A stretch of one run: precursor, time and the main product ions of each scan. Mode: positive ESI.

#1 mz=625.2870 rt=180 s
|m/z (Th)|height (%)|
|---|---|
|622.0289|100|
|623.0321|25|
|540.0059|14|
|477.9897|5|
|558.0146|4|
|393.9698|4|
|475.9950|3|
|541.0086|3|
|455.9892|3|
|413.9775|2|
|415.9710|2|

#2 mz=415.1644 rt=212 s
|m/z (Th)|height (%)|
|---|---|
|245.0695|100|
|263.0803|86|
|227.0591|67|
|209.0485|22|
|246.0737|14|
|415.1618|9|
|264.0835|8|
|281.0901|7|
|189.0445|7|
|228.0621|6|
|265.0771|3|
|247.0696|2|
|210.0525|2|
|171.0300|2|
|267.0742|2|
|153.0203|2|

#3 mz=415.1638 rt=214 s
|m/z (Th)|height (%)|
|---|---|
|245.0704|100|
|263.0804|77|
|227.0586|76|
|209.0463|22|
|246.0730|9|
|209.0819|8|
|355.0896|8|
|171.0322|6|
|189.0441|6|
|373.0985|6|
|86.0968|5|
|256.1277|5|
|264.0905|5|
|181.0851|5|
|225.1087|5|
|325.0733|5|

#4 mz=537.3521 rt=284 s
|m/z (Th)|height (%)|
|---|---|
|215.1385|100|
|243.1337|85|
|129.1014|51|
|86.0964|33|
|242.1861|23|
|216.1425|22|
|185.1639|19|
|534.3423|18|
|120.0782|16|
|213.1623|16|
|256.1677|13|
|243.1918|12|
|535.3412|11|
|341.2553|11|
|440.3203|9|
|181.0853|9|
|244.1349|9|
|342.2542|9|
|488.3432|8|
|124.0470|8|
|506.3295|8|
|342.2036|8|

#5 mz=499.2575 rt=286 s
|m/z (Th)|height (%)|
|---|---|
|305.1273|100|
|287.1168|57|
|269.1055|30|
|499.2538|11|
|323.1393|11|
|306.1309|10|
|123.0420|9|
|288.1167|5|
|251.0889|5|
|251.1274|5|
|231.0900|5|
|181.0834|4|
|270.1091|4|
|237.1066|3|
|267.1220|3|
|123.0791|3|
|197.0728|3|
|253.1423|3|
|239.0986|2|
|191.0695|2|
|252.0961|2|
|139.0038|2|

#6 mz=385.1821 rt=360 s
|m/z (Th)|height (%)|
|---|---|
|383.1869|100|
|123.0418|14|
|255.1190|12|
|123.0791|8|
|195.1013|8|
|164.0813|8|
|121.0623|7|
|385.1870|7|
|253.1029|6|
|125.0951|5|
|109.0642|5|
|117.0753|5|
|139.0762|5|

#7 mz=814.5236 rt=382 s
|m/z (Th)|height (%)|
|---|---|
|317.1858|100|
|416.2543|84|
|757.5142|78|
|120.0804|63|
|758.5126|39|
|529.3419|24|
|243.1323|23|
|247.1443|22|
|658.3771|19|
|489.2650|18|
|318.1900|16|
|137.0578|14|
|123.0421|14|
|759.5235|13|
|303.1733|13|
|219.1499|12|
|267.1207|12|
|417.2471|11|
|644.4302|11|
|530.3445|10|
|170.1173|9|
|311.1495|9|

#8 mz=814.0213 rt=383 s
|m/z (Th)|height (%)|
|---|---|
|317.1865|100|
|757.5116|75|
|120.0810|74|
|416.2535|57|
|758.5123|49|
|243.1342|24|
|303.1715|23|
|219.1493|22|
|318.1888|20|
|137.0573|19|
|529.3411|19|
|342.2033|18|
|247.1442|17|
|402.2384|16|
|417.2525|14|
|489.2733|11|
|759.5216|11|
|248.1463|11|
|729.9636|10|
|123.0418|10|
|644.4172|10|
|213.1617|9|

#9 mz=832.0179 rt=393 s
|m/z (Th)|height (%)|
|---|---|
|832.0195|100|
|317.1867|13|
|197.0778|11|
|237.1099|9|
|195.0983|9|
|209.0797|8|
|120.0808|8|
|267.1208|7|
|417.2592|7|
|255.1157|6|
|381.1859|6|
|211.0911|6|
|401.1807|6|
|239.0881|6|
|142.1233|5|
|325.1708|5|
|123.0427|5|
|251.1282|5|
|359.1659|5|
|339.1340|5|
|207.0955|5|
|271.0669|5|

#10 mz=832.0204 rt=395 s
|m/z (Th)|height (%)|
|---|---|
|832.0197|100|
|317.1905|22|
|123.0444|20|
|209.0787|18|
|181.0894|18|
|757.5162|18|
|120.0819|17|
|311.1466|14|
|423.1993|12|
|211.0948|12|
|255.1192|11|
|267.1273|11|
|830.4500|10|
|137.0526|10|
|237.1077|10|
|517.2610|10|
|219.1523|9|
|337.1398|9|
|823.5176|8|
|283.2370|8|
|454.2158|8|
|193.1199|8|

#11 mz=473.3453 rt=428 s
|m/z (Th)|height (%)|
|---|---|
|473.3456|100|
|123.0430|13|
|181.0823|9|
|197.0763|9|
|209.0780|6|
|142.0874|5|
|471.2421|5|
|177.0876|4|
|154.0859|4|
|237.1127|4|
|179.0679|4|
|317.1031|4|
|281.1382|4|
|108.0822|4|
|149.1299|4|
|153.0937|4|
|295.1524|3|
|177.1274|3|
|137.0546|3|
|105.0677|3|
|471.3383|3|

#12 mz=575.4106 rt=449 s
|m/z (Th)|height (%)|
|---|---|
|575.4136|100|
|181.0842|16|
|123.0416|10|
|237.1084|9|
|195.1000|7|
|137.0565|6|
|251.1269|6|
|573.4114|5|
|313.1646|5|
|209.0763|5|
|329.1562|5|
|137.0951|5|
|197.0780|5|
|296.1548|4|
|123.0757|4|
|223.0959|4|
|207.0998|4|
|193.0845|3|
|271.1141|3|
|179.0701|3|
|139.0739|3|
|291.1251|3|

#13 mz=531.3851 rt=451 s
|m/z (Th)|height (%)|
|---|---|
|531.3866|100|
|197.0791|16|
|123.0413|14|
|137.0556|9|
|255.1215|7|
|181.0849|6|
|151.0741|6|
|325.1611|6|
|283.1131|6|
|164.0800|6|
|195.0981|6|
|213.1163|6|
|165.0486|5|
|183.0641|5|
|109.0637|4|
|473.3562|4|
|179.0650|4|
|175.0278|4|
|111.0794|4|
|209.0768|4|
|237.1076|4|
|271.1159|4|

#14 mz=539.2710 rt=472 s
|m/z (Th)|height (%)|
|---|---|
|539.2680|100|
|237.1095|18|
|123.0418|18|
|251.1282|13|
|209.0773|11|
|193.0804|11|
|295.1570|10|
|295.1131|10|
|179.0672|10|
|277.1395|10|
|181.0859|9|
|235.1336|9|
|153.0509|9|
|293.1706|9|
|223.0921|9|
|407.2098|9|
|125.0582|8|
|537.2682|8|
|195.1036|8|
|137.0588|7|
|197.0824|7|
|279.1554|7|

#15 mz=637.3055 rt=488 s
|m/z (Th)|height (%)|
|---|---|
|581.2435|100|
|637.3037|41|
|525.1793|39|
|393.0878|28|
|582.2455|27|
|123.0427|17|
|526.1835|16|
|337.0266|13|
|137.0577|12|
|237.1113|7|
|394.0885|7|
|307.1505|7|
|469.1155|7|
|147.1157|6|
|181.0816|6|
|265.1024|6|
|163.0762|5|
|351.1770|5|
|235.1298|5|
|295.1067|5|
|179.0713|5|
|197.0811|4|

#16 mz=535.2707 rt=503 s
|m/z (Th)|height (%)|
|---|---|
|535.2697|100|
|507.2738|12|
|123.0413|8|
|509.2871|7|
|355.0723|7|
|255.1189|5|
|437.2685|5|
|449.2296|4|
|506.2357|4|
|533.2738|4|
|137.0577|4|
|508.2788|4|
|435.2578|4|
|533.3854|3|
|183.0617|3|
|181.0794|3|
|448.2163|3|
|253.1448|3|
|436.2527|3|
|447.2203|3|
|197.0755|3|
|223.0952|3|

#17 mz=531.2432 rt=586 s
|m/z (Th)|height (%)|
|---|---|
|123.0409|100|
|529.4565|58|
|255.1185|43|
|197.0776|43|
|137.0572|42|
|181.0858|37|
|209.0793|35|
|237.1121|35|
|211.0931|31|
|195.0992|30|
|267.1206|28|
|529.3878|28|
|179.0691|27|
|183.0642|27|
|121.0614|26|
|271.1158|25|
|529.2584|24|
|165.0524|23|
|193.0828|21|
|269.1347|19|
|283.1136|18|
|223.0909|17|

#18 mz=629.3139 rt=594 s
|m/z (Th)|height (%)|
|---|---|
|123.0408|100|
|329.1577|64|
|195.0989|59|
|137.0570|50|
|197.0778|49|
|181.0828|47|
|627.5266|40|
|255.1214|39|
|209.0774|39|
|267.1205|36|
|341.1572|34|
|237.1109|30|
|223.0961|30|
|311.1457|29|
|211.0941|29|
|327.1385|28|
|253.1070|27|
|309.1283|26|
|253.1380|26|
|239.0870|25|
|313.1626|25|
|293.1373|24|

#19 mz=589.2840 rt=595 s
|m/z (Th)|height (%)|
|---|---|
|123.0415|100|
|181.0826|57|
|329.1587|52|
|587.5500|52|
|211.0929|49|
|587.5001|47|
|237.1108|46|
|137.0571|43|
|197.0800|38|
|195.0989|35|
|255.1205|33|
|209.0784|33|
|193.0835|29|
|179.0680|22|
|251.1233|22|
|123.0804|21|
|311.1466|20|
|269.1359|20|
|139.0744|19|
|325.1619|18|
|529.4583|17|
|183.0620|16|

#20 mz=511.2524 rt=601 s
|m/z (Th)|height (%)|
|---|---|
|123.0419|100|
|181.0848|60|
|267.1191|46|
|237.1113|40|
|197.0788|38|
|209.0779|36|
|137.0574|32|
|295.1502|32|
|193.0822|32|
|251.1229|29|
|223.0955|28|
|511.2544|28|
|509.2719|28|
|195.0979|26|
|121.0625|24|
|325.1616|23|
|163.0721|22|
|179.0667|22|
|221.1125|22|
|249.1108|22|
|191.0667|21|
|293.1724|20|

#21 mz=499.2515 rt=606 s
|m/z (Th)|height (%)|
|---|---|
|123.0414|100|
|181.0841|63|
|237.1092|47|
|295.1515|46|
|255.1208|42|
|179.0687|42|
|197.0779|38|
|499.2534|35|
|137.0570|35|
|193.0826|35|
|195.0984|33|
|183.0628|31|
|251.1258|31|
|223.0944|27|
|497.2704|27|
|221.1149|25|
|309.1670|24|
|177.0867|24|
|209.0779|23|
|179.1021|21|
|311.1431|21|
|121.0615|21|

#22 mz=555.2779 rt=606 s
|m/z (Th)|height (%)|
|---|---|
|123.0417|100|
|181.0834|87|
|237.1081|63|
|251.1239|48|
|179.0672|44|
|137.0569|38|
|193.0840|38|
|209.0791|35|
|197.0785|30|
|195.0955|30|
|255.1209|29|
|311.1454|28|
|553.2941|28|
|295.1497|27|
|177.0889|24|
|277.1408|23|
|121.0610|23|
|179.1052|22|
|369.1891|20|
|293.1729|19|
|309.1683|19|
|163.0725|19|

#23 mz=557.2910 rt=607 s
|m/z (Th)|height (%)|
|---|---|
|123.0418|100|
|181.0844|58|
|237.1085|47|
|137.0568|45|
|197.0782|40|
|223.0951|40|
|311.1460|37|
|295.1502|36|
|209.0775|34|
|195.0975|29|
|307.1522|26|
|555.2801|24|
|179.1046|23|
|251.1251|23|
|193.0829|23|
|239.1231|22|
|211.0935|21|
|163.0739|21|
|179.0679|21|
|253.1055|21|
|309.1321|20|
|293.1701|19|

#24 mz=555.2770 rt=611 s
|m/z (Th)|height (%)|
|---|---|
|123.0416|100|
|181.0833|78|
|237.1097|52|
|195.0975|43|
|137.0566|39|
|255.1202|37|
|197.0793|35|
|193.0838|34|
|309.1667|33|
|209.0798|32|
|277.1397|28|
|311.1498|28|
|183.0609|26|
|351.1791|24|
|179.0660|23|
|251.1263|22|
|295.1502|21|
|235.1298|21|
|223.0920|20|
|553.2823|20|
|221.1147|19|
|179.1030|17|

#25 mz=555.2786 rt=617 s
|m/z (Th)|height (%)|
|---|---|
|123.0417|100|
|181.0837|73|
|237.1103|67|
|195.1000|66|
|235.1300|53|
|295.1501|46|
|255.1195|46|
|311.1465|43|
|223.0939|39|
|179.0667|36|
|193.0833|34|
|309.1671|33|
|253.1414|32|
|197.0763|30|
|209.0787|29|
|251.1241|28|
|137.0567|27|
|177.0888|26|
|307.1516|26|
|293.1726|26|
|163.0733|25|
|165.0530|25|

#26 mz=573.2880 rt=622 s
|m/z (Th)|height (%)|
|---|---|
|571.5071|100|
|123.0412|61|
|181.0833|46|
|197.0782|36|
|255.1205|35|
|237.1076|30|
|137.0559|29|
|195.0994|28|
|329.1579|25|
|211.0930|24|
|311.1468|24|
|295.1536|23|
|253.1054|21|
|179.0681|21|
|209.0778|20|
|251.1262|20|
|253.1413|19|
|193.0846|18|
|121.0624|17|
|571.2874|15|
|163.0742|15|
|235.1301|14|

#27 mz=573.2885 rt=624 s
|m/z (Th)|height (%)|
|---|---|
|571.5056|100|
|123.0414|85|
|181.0831|75|
|197.0775|48|
|329.1572|47|
|137.0570|42|
|255.1217|37|
|295.1501|37|
|209.0767|35|
|237.1097|34|
|195.0992|33|
|223.0926|32|
|267.1184|30|
|251.1269|25|
|211.0941|23|
|239.1249|23|
|311.1474|23|
|183.0634|21|
|269.1327|20|
|313.1626|19|
|179.0694|18|
|165.0531|18|

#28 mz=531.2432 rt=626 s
|m/z (Th)|height (%)|
|---|---|
|123.0419|100|
|137.0575|60|
|197.0777|52|
|181.0835|51|
|179.0683|42|
|255.1201|39|
|209.0768|35|
|529.4261|34|
|195.0982|31|
|237.1101|29|
|211.0913|28|
|267.1214|26|
|165.0529|23|
|183.0620|21|
|529.2586|20|
|251.1235|20|
|295.1524|17|
|311.1471|17|
|121.0619|17|
|253.1395|17|
|223.0926|15|
|269.1350|15|

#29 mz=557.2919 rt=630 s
|m/z (Th)|height (%)|
|---|---|
|123.0418|100|
|181.0829|74|
|237.1088|53|
|195.0977|45|
|209.0766|45|
|255.1211|44|
|137.0591|43|
|235.1290|43|
|197.0793|43|
|223.0945|39|
|295.1505|38|
|253.1038|31|
|165.0526|31|
|211.0940|28|
|179.0681|26|
|555.3093|25|
|267.1189|24|
|309.1687|24|
|313.1611|22|
|251.1255|22|
|283.1153|21|
|207.0987|21|

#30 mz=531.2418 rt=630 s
|m/z (Th)|height (%)|
|---|---|
|123.0426|100|
|255.1214|74|
|197.0782|48|
|137.0576|45|
|209.0764|40|
|181.0832|36|
|237.1094|34|
|529.4513|29|
|211.0941|29|
|193.0844|29|
|221.1150|28|
|179.0684|28|
|251.1250|24|
|339.1740|24|
|195.0997|24|
|267.1169|23|
|271.1161|23|
|529.4163|22|
|329.1577|18|
|295.1508|18|
|269.1339|18|
|529.3899|17|

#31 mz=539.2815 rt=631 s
|m/z (Th)|height (%)|
|---|---|
|123.0415|100|
|237.1097|63|
|181.0834|60|
|539.2814|53|
|537.2603|50|
|195.0995|49|
|209.0777|48|
|295.1495|46|
|537.2977|39|
|137.0555|38|
|197.0794|38|
|235.1307|37|
|193.0837|30|
|223.0943|28|
|179.0683|28|
|293.1673|27|
|295.1163|27|
|251.1259|27|
|267.1181|27|
|183.0616|26|
|351.1799|26|
|337.1609|25|

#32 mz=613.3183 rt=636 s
|m/z (Th)|height (%)|
|---|---|
|237.1095|100|
|123.0415|77|
|197.0775|71|
|137.0573|67|
|181.0833|67|
|295.1522|62|
|255.1211|60|
|195.0982|56|
|329.1565|54|
|209.0789|53|
|311.1479|45|
|235.1301|38|
|323.1483|37|
|313.1622|36|
|351.1791|34|
|251.1220|33|
|341.1566|30|
|193.0817|29|
|611.3319|29|
|253.1390|28|
|269.1335|26|
|183.0640|26|

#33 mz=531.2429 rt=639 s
|m/z (Th)|height (%)|
|---|---|
|123.0415|100|
|197.0775|67|
|181.0830|55|
|255.1190|52|
|209.0776|50|
|195.0995|40|
|211.0941|37|
|137.0576|33|
|529.4216|33|
|193.0835|30|
|237.1098|24|
|269.1364|22|
|267.1205|21|
|179.1058|20|
|183.0597|19|
|223.0968|19|
|313.1606|18|
|251.1224|18|
|529.4608|18|
|325.1652|17|
|329.1550|17|
|271.1114|16|

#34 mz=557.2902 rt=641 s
|m/z (Th)|height (%)|
|---|---|
|123.0419|100|
|237.1105|59|
|181.0840|55|
|197.0770|52|
|195.0990|50|
|295.1524|45|
|223.0929|38|
|255.1196|38|
|193.0846|31|
|179.1044|30|
|311.1431|27|
|557.2888|26|
|253.1046|25|
|555.2856|24|
|209.0789|24|
|137.0587|23|
|267.1185|23|
|179.0672|21|
|239.1244|21|
|251.1230|20|
|235.1313|20|
|313.1585|19|

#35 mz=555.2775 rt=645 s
|m/z (Th)|height (%)|
|---|---|
|123.0413|100|
|181.0833|71|
|237.1099|47|
|195.0985|46|
|193.0821|37|
|209.0774|35|
|295.1528|34|
|137.0575|34|
|251.1258|33|
|197.0779|33|
|555.2819|32|
|235.1315|28|
|311.1491|26|
|267.1202|26|
|179.0663|26|
|255.1197|26|
|223.0931|26|
|183.0623|24|
|177.0889|24|
|553.2757|22|
|307.1510|22|
|552.6385|21|

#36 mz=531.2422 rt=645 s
|m/z (Th)|height (%)|
|---|---|
|123.0408|100|
|255.1187|76|
|137.0578|71|
|197.0788|50|
|209.0787|45|
|181.0803|39|
|211.0957|29|
|237.1098|29|
|529.2622|28|
|195.0987|28|
|267.1178|28|
|223.0960|24|
|179.0664|23|
|283.1162|23|
|529.4142|22|
|253.1031|22|
|193.0833|21|
|177.0875|20|
|179.1024|18|
|269.1325|18|
|271.1137|17|
|325.1635|16|

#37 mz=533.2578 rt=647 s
|m/z (Th)|height (%)|
|---|---|
|255.1207|100|
|123.0421|97|
|197.0779|76|
|137.0561|63|
|181.0825|53|
|531.3754|47|
|237.1099|43|
|195.1000|43|
|271.1171|39|
|211.0937|39|
|179.0678|38|
|253.1069|28|
|121.0605|26|
|209.0748|24|
|193.0848|24|
|531.3066|24|
|531.4360|24|
|165.0521|23|
|221.1112|23|
|223.0955|20|
|269.1366|20|
|277.1404|20|

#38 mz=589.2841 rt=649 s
|m/z (Th)|height (%)|
|---|---|
|123.0410|100|
|329.1572|55|
|197.0794|54|
|255.1203|54|
|137.0564|53|
|237.1100|44|
|209.0779|42|
|181.0831|41|
|269.1333|29|
|311.1476|29|
|138.0629|28|
|251.1239|28|
|193.0815|28|
|195.0995|27|
|179.0672|26|
|313.1641|25|
|587.4340|24|
|253.1019|22|
|283.1190|22|
|177.0883|21|
|221.1144|20|
|223.0935|20|

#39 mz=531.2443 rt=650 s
|m/z (Th)|height (%)|
|---|---|
|123.0414|100|
|181.0834|57|
|197.0796|54|
|255.1209|48|
|137.0565|41|
|209.0786|39|
|193.0827|35|
|251.1238|31|
|267.1211|29|
|253.1045|27|
|529.4100|26|
|179.0665|26|
|183.0620|25|
|211.0921|25|
|195.0972|25|
|237.1095|24|
|269.1367|24|
|253.1370|23|
|271.1135|23|
|283.1159|22|
|325.1595|21|
|529.2684|21|

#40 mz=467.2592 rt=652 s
|m/z (Th)|height (%)|
|---|---|
|123.0419|100|
|237.1091|91|
|193.0843|61|
|221.1148|60|
|295.1519|57|
|209.0763|52|
|467.2551|43|
|195.1000|42|
|181.0844|40|
|465.2865|39|
|223.0933|36|
|179.0661|35|
|235.1290|35|
|163.0737|33|
|277.1431|31|
|465.2444|31|
|177.0882|28|
|293.1364|27|
|179.1037|26|
|137.0575|23|
|407.2029|23|
|267.1201|22|

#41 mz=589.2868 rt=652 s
|m/z (Th)|height (%)|
|---|---|
|123.0414|100|
|181.0826|67|
|255.1209|58|
|329.1552|55|
|137.0571|53|
|197.0788|52|
|195.0997|47|
|237.1105|39|
|311.1456|30|
|587.3113|29|
|193.0827|28|
|295.1521|27|
|341.1555|27|
|587.4631|26|
|183.0628|25|
|251.1267|25|
|211.0944|24|
|223.0931|24|
|267.1223|23|
|269.1342|23|
|313.1651|23|
|177.0889|20|

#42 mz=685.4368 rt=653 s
|m/z (Th)|height (%)|
|---|---|
|685.4363|100|
|123.0419|16|
|181.0827|14|
|137.0574|11|
|329.1570|10|
|255.1203|10|
|237.1095|9|
|197.0789|8|
|253.1028|7|
|295.1543|7|
|193.0838|6|
|341.1570|6|
|209.0783|6|
|385.1818|6|
|267.1188|6|
|383.2060|6|
|325.1603|6|
|399.1945|5|
|381.1852|5|
|138.0631|5|
|223.0947|5|
|323.1490|5|

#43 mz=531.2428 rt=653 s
|m/z (Th)|height (%)|
|---|---|
|123.0419|100|
|197.0778|67|
|255.1187|56|
|137.0565|46|
|181.0838|35|
|195.0992|32|
|211.0930|32|
|237.1098|27|
|267.1197|26|
|209.0783|24|
|529.4188|21|
|295.1530|20|
|193.0828|20|
|251.1241|20|
|179.0655|19|
|529.2545|19|
|183.0624|18|
|121.0642|17|
|179.1048|17|
|271.1164|17|
|223.0935|16|
|207.0970|16|

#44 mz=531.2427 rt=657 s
|m/z (Th)|height (%)|
|---|---|
|123.0413|100|
|255.1197|84|
|137.0568|64|
|197.0785|63|
|209.0789|57|
|181.0834|44|
|195.0993|37|
|529.4177|35|
|211.0925|35|
|237.1104|35|
|179.0667|29|
|165.0512|29|
|251.1243|29|
|253.1055|25|
|267.1186|24|
|325.1619|24|
|183.0639|24|
|193.0837|23|
|529.2560|20|
|283.1115|19|
|271.1147|19|
|121.0643|18|

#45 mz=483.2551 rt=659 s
|m/z (Th)|height (%)|
|---|---|
|123.0416|100|
|181.0831|82|
|237.1097|79|
|295.1531|54|
|209.0762|49|
|223.0938|47|
|195.1001|46|
|193.0825|43|
|235.1305|40|
|251.1236|39|
|483.2570|39|
|353.1944|36|
|481.2473|36|
|163.0750|33|
|351.1797|30|
|197.0786|27|
|253.1045|26|
|221.1137|25|
|255.1190|25|
|309.1672|25|
|239.0884|24|
|179.1035|23|

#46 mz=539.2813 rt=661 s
|m/z (Th)|height (%)|
|---|---|
|123.0414|100|
|237.1084|92|
|181.0845|88|
|195.0975|60|
|295.1514|56|
|209.0789|56|
|235.1302|48|
|539.2847|42|
|537.2657|41|
|193.0838|41|
|179.0691|36|
|253.1056|35|
|251.1272|34|
|197.0782|33|
|223.0937|31|
|351.1763|25|
|177.0864|25|
|221.1144|23|
|121.0628|22|
|309.1688|22|
|349.2002|21|
|353.1918|21|

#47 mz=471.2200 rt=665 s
|m/z (Th)|height (%)|
|---|---|
|123.0414|100|
|209.0772|63|
|137.0572|46|
|181.0835|38|
|255.1184|36|
|197.0778|35|
|195.0989|33|
|237.1085|30|
|223.0909|30|
|193.0818|25|
|183.0613|24|
|281.1347|24|
|207.0979|24|
|341.1586|23|
|165.0519|22|
|267.1195|21|
|283.1122|19|
|469.3103|16|
|279.1566|15|
|251.1256|15|
|469.2689|14|
|121.0647|14|

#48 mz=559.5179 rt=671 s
|m/z (Th)|height (%)|
|---|---|
|559.5175|100|
|123.0415|15|
|181.0822|9|
|255.1209|7|
|197.0782|7|
|209.0784|7|
|137.0581|6|
|237.1083|6|
|195.0996|5|
|311.1429|5|
|253.1396|5|
|295.1517|4|
|235.1306|4|
|223.0947|4|
|183.0634|4|
|271.1132|4|
|557.2934|4|
|253.1055|3|
|193.0826|3|
|179.0673|3|
|313.1649|3|
|179.1021|3|

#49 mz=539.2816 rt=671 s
|m/z (Th)|height (%)|
|---|---|
|282.2791|100|
|123.0417|22|
|299.3050|18|
|283.2821|17|
|237.1097|17|
|281.2950|16|
|295.1506|16|
|181.0841|15|
|251.1249|11|
|193.0822|11|
|195.0984|11|
|209.0779|11|
|537.2596|9|
|223.0943|9|
|539.2745|8|
|179.0673|8|
|235.1295|7|
|537.3063|7|
|177.0894|7|
|211.0940|6|
|221.1130|6|
|277.1413|6|

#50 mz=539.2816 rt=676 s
|m/z (Th)|height (%)|
|---|---|
|282.2790|100|
|299.3054|23|
|283.2824|19|
|281.2956|19|
|123.0418|12|
|237.1098|12|
|181.0836|11|
|223.0943|8|
|209.0774|6|
|537.2579|6|
|195.0992|6|
|179.0676|6|
|193.0832|5|
|235.1312|5|
|300.3096|5|
|251.1266|5|
|221.1157|4|
|293.1359|4|
|197.0760|4|
|277.1406|4|
|295.1484|4|
|137.0572|4|

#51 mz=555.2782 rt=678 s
|m/z (Th)|height (%)|
|---|---|
|123.0419|100|
|181.0838|79|
|237.1115|65|
|195.0999|55|
|295.1517|45|
|209.0776|44|
|137.0570|38|
|235.1285|38|
|223.0936|37|
|163.0728|35|
|197.0770|34|
|255.1228|34|
|221.1143|33|
|179.0688|32|
|267.1202|31|
|251.1239|29|
|555.2751|26|
|193.0825|24|
|183.0626|24|
|293.1368|24|
|277.1383|23|
|553.2599|23|

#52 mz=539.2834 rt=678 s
|m/z (Th)|height (%)|
|---|---|
|282.2794|100|
|123.0414|24|
|283.2838|17|
|181.0834|17|
|281.2965|16|
|237.1082|16|
|299.3036|15|
|209.0784|13|
|223.0928|13|
|235.1291|11|
|295.1531|11|
|179.0681|11|
|537.2732|9|
|195.0984|9|
|307.1504|9|
|193.0835|8|
|137.0576|8|
|293.1399|8|
|197.0787|7|
|251.1252|7|
|277.1409|7|
|177.0893|7|

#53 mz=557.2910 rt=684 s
|m/z (Th)|height (%)|
|---|---|
|123.0414|100|
|237.1097|86|
|181.0844|82|
|137.0571|66|
|195.0987|61|
|223.0934|51|
|295.1521|49|
|255.1208|40|
|557.2928|39|
|311.1468|39|
|179.0683|36|
|193.0827|36|
|183.0629|36|
|253.1040|36|
|209.0781|34|
|235.1297|33|
|251.1242|32|
|211.0935|32|
|197.0769|31|
|253.1411|28|
|309.1685|27|
|555.2821|27|

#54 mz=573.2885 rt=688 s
|m/z (Th)|height (%)|
|---|---|
|123.0410|100|
|181.0831|75|
|255.1206|61|
|197.0785|60|
|329.1572|58|
|237.1084|48|
|209.0780|42|
|195.0990|37|
|295.1521|37|
|137.0568|34|
|223.0931|30|
|251.1250|30|
|311.1485|30|
|573.2858|25|
|253.1052|23|
|325.1636|22|
|313.1616|21|
|221.1139|20|
|253.1396|20|
|283.1183|19|
|179.0659|19|
|235.1281|19|

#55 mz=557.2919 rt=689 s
|m/z (Th)|height (%)|
|---|---|
|123.0419|100|
|181.0821|72|
|237.1092|57|
|295.1502|54|
|137.0569|50|
|311.1450|48|
|195.0989|47|
|255.1204|47|
|179.0687|35|
|223.0952|32|
|197.0790|32|
|235.1297|32|
|557.2878|31|
|239.1263|31|
|211.0935|30|
|209.0794|29|
|555.2861|26|
|251.1245|25|
|193.0835|24|
|179.1043|22|
|177.0860|21|
|253.1395|21|

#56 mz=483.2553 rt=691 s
|m/z (Th)|height (%)|
|---|---|
|237.1113|100|
|123.0411|92|
|209.0788|73|
|195.0985|66|
|295.1531|64|
|181.0843|61|
|223.0940|49|
|179.0668|46|
|193.0823|46|
|481.2691|45|
|235.1306|44|
|137.0575|43|
|483.2560|40|
|197.0761|38|
|221.1150|37|
|253.1421|34|
|255.1208|32|
|177.0892|31|
|121.0625|31|
|251.1240|30|
|277.1426|28|
|239.0869|28|

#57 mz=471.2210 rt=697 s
|m/z (Th)|height (%)|
|---|---|
|123.0423|100|
|181.0831|73|
|209.0784|73|
|267.1218|43|
|197.0781|41|
|237.1089|40|
|255.1208|35|
|193.0827|33|
|223.0941|31|
|179.1035|29|
|207.0988|26|
|469.2444|25|
|183.0630|23|
|211.0953|23|
|195.1004|22|
|265.1411|22|
|341.1575|22|
|121.0620|20|
|165.0536|19|
|251.1231|19|
|253.1033|18|
|179.0684|18|

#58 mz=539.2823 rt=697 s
|m/z (Th)|height (%)|
|---|---|
|123.0418|100|
|237.1095|67|
|181.0840|53|
|179.0676|48|
|209.0782|46|
|235.1304|44|
|251.1246|44|
|537.2671|43|
|295.1516|40|
|137.0576|37|
|223.0961|37|
|177.0880|34|
|179.1027|28|
|251.0889|27|
|193.0836|26|
|539.2800|26|
|195.0976|24|
|253.1393|23|
|281.1362|23|
|282.2790|22|
|323.1460|22|
|163.0717|20|

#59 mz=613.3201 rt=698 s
|m/z (Th)|height (%)|
|---|---|
|123.0409|100|
|181.0820|94|
|197.0780|78|
|137.0577|65|
|295.1529|64|
|237.1097|62|
|195.0979|61|
|209.0796|49|
|329.1559|48|
|255.1198|46|
|311.1487|46|
|235.1290|43|
|193.0832|42|
|223.0947|40|
|325.1642|38|
|177.0886|38|
|613.3175|37|
|253.1427|36|
|309.1657|36|
|179.0677|34|
|251.1241|32|
|267.1216|31|

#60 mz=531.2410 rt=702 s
|m/z (Th)|height (%)|
|---|---|
|123.0416|100|
|137.0565|64|
|181.0822|59|
|255.1200|56|
|197.0787|54|
|209.0780|53|
|195.0972|45|
|237.1093|38|
|211.0979|31|
|193.0846|28|
|251.1259|26|
|529.4594|26|
|529.2660|26|
|529.4060|24|
|329.1555|22|
|269.1355|21|
|267.1212|21|
|121.0627|21|
|165.0515|20|
|239.1218|20|
|271.1124|20|
|253.1405|19|

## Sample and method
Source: Ceratotherium simum simum
Instrument: maXis
Preparation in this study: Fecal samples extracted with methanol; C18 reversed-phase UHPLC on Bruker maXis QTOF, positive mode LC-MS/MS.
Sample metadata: material: feces; method: C18 UHPLC, Bruker maXis QTOF, positive mode; extract: methanol
Study: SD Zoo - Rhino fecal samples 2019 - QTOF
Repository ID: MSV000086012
